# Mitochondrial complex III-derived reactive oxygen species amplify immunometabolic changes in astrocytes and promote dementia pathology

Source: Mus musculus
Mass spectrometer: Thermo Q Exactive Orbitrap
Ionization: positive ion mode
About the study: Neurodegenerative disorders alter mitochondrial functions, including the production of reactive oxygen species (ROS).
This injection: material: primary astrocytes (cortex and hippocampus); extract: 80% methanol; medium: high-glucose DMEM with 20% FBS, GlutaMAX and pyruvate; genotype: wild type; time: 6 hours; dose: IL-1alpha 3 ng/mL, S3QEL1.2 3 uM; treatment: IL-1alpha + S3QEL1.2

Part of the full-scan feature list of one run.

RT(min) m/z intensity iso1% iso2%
6.68 210.050 1.3e6 10 -
6.68 518.213 1.1e6 47 13
6.68 540.195 5.9e5 - -
6.70 166.086 1.6e8 10 -
6.70 120.081 3.9e7 9 -
6.70 83.060 5.1e6 - -
6.70 207.112 2.5e6 11 -
6.70 81.045 1.3e6 - -
6.70 289.103 1.0e6 18 14
6.70 144.081 9.8e5 13 -
6.70 190.086 9.0e5 14 -
6.70 149.060 6.6e5 13 -
6.70 167.083 6.1e5 - -
6.72 159.028 1.3e6 - -
6.72 212.095 1.3e6 8 -
6.72 175.119 9.8e5 4 -
6.72 114.066 6.3e5 - -
6.74 118.065 1.5e6 - -
6.74 103.054 8.3e5 10 -
6.76 166.080 9.4e5 - -
6.76 133.105 7.2e5 - -
6.78 86.096 1.5e6 - -
6.84 86.096 8.5e6 - -
6.86 132.095 8.3e5 - -
6.90 133.099 5.6e5 - -
6.90 450.244 5.5e5 36 14
6.92 132.102 1.9e8 0 -
6.92 204.123 5.3e7 9 1
6.92 118.086 1.9e7 - -
6.92 106.086 1.2e6 6 -
6.92 123.055 8.2e5 - -
6.94 173.128 3.1e6 9 -
6.94 114.091 8.8e5 - -
6.96 86.096 1.6e7 5 -
6.96 133.105 1.4e7 3 -
6.96 255.118 1.9e6 - -
6.96 132.107 1.6e6 6 60
6.96 416.260 1.1e6 34 14
6.96 345.186 1.0e6 22 12
6.98 81.045 1.3e6 - -
6.98 130.086 1.1e6 7 16
6.98 176.065 6.9e5 8 -
6.98 326.192 5.9e5 25 13
7.00 163.133 2.7e6 - -
7.00 132.106 9.8e5 10 98
7.00 134.027 5.9e5 - -
7.12 118.086 9.5e7 6 -
7.12 176.139 1.0e7 9 -
7.12 83.060 4.3e6 - -
7.12 140.068 1.6e6 7 -
7.14 81.045 1.2e6 - -
7.16 242.099 3.8e6 11 1
7.16 137.046 1.3e6 9 -
7.18 220.117 1.2e7 9 1
7.18 165.051 6.9e6 - -
7.18 269.087 5.5e5 10 -
7.20 291.069 1.2e6 10 11
7.20 315.165 9.2e5 16 -
7.25 114.091 8.7e5 - -
7.25 123.055 8.3e5 - -
7.29 86.096 1.6e7 0 -
7.31 198.087 9.5e6 8 1
7.31 248.149 2.1e6 12 -
7.31 132.107 1.3e6 6 59
7.31 132.097 1.2e6 - -
7.31 133.099 6.3e5 7 -
7.31 326.192 5.6e5 25 15
7.33 86.096 1.7e7 0 -
7.33 416.260 1.2e6 31 16
7.33 132.097 1.2e6 - -
7.33 345.186 9.8e5 23 15
7.33 87.100 9.8e5 - -
7.33 438.242 5.7e5 32 15
7.33 132.108 5.4e5 14 8
7.35 132.106 9.4e5 8 84
7.37 83.060 3.8e6 - -
7.39 277.100 6.5e5 16 -
7.39 133.099 5.6e5 - -
7.43 162.076 1.2e6 6 -
7.45 171.076 7.9e5 7 -
7.45 146.081 6.4e5 7 -
7.49 86.096 5.7e6 - -
7.49 205.055 8.4e5 9 14
7.58 83.060 3.6e6 - -
7.64 104.053 7.1e5 - -
7.66 249.061 5.4e5 13 -
7.70 205.097 1.7e7 12 1
7.70 188.070 8.4e6 12 -
7.70 83.060 4.1e6 - -
7.70 244.092 5.6e5 10 19
7.70 266.074 5.1e5 12 -
7.72 204.134 1.8e6 9 -
7.74 150.058 4.1e7 0 5
7.74 133.032 5.7e6 6 5
7.74 83.060 4.0e6 - -
7.74 104.053 1.5e6 4 4
7.76 151.061 2.3e6 1 5
7.78 232.048 9.1e5 13 17
7.78 141.066 6.4e5 7 -
7.91 83.060 3.7e6 - -
